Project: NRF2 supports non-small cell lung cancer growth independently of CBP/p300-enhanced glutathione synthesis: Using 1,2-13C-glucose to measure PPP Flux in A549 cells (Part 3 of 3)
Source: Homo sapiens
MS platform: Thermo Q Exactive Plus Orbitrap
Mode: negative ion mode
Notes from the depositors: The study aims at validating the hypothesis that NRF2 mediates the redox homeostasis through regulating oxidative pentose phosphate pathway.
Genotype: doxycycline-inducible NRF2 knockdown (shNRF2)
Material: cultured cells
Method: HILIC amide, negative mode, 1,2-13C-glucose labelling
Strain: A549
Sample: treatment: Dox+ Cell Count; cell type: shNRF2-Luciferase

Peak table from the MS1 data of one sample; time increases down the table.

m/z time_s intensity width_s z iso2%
520.938 284 5.1e5 2 - -
76.256 284 4.9e5 3 - -
698.982 284 4.9e5 1 - -
96.757 284 3.5e5 2 - -
490.928 284 1.5e6 2 - -
701.023 284 1.3e6 2 - -
616.979 284 9.2e5 1 - -
594.997 284 9.0e5 2 - -
603.046 284 5.6e5 1 - -
61.226 284 4.5e5 2 - -
386.778 284 4.4e5 2 - -
141.011 285 5.1e6 3 - -
348.987 285 5.0e6 2 1 -
617.062 285 3.0e6 2 - -
512.993 285 2.6e6 2 - -
699.065 285 1.3e6 2 - -
334.972 285 8.9e5 2 - -
534.975 285 8.7e5 1 - -
452.055 285 7.9e5 2 - -
430.990 285 4.0e6 2 - -
275.034 285 2.6e6 2 - -
357.037 285 2.2e6 2 - -
439.040 285 2.0e6 1 - -
370.052 285 1.9e6 2 - -
288.049 285 1.8e6 2 - -
355.079 285 1.6e6 1 - -
456.017 285 1.3e6 3 - -
521.043 285 9.9e5 2 - -
273.076 285 9.7e5 2 - -
572.931 285 9.6e5 1 - -
654.935 285 9.2e5 2 - -
206.045 285 8.9e5 2 - -
437.082 285 7.7e5 2 - -
519.086 285 7.6e5 1 - -
416.975 285 7.5e5 2 - -
523.001 285 6.7e5 2 - -
498.978 285 5.2e5 2 - -
364.877 285 4.2e5 2 - -
111.026 285 3.7e6 2 - -
124.041 285 3.6e6 2 - -
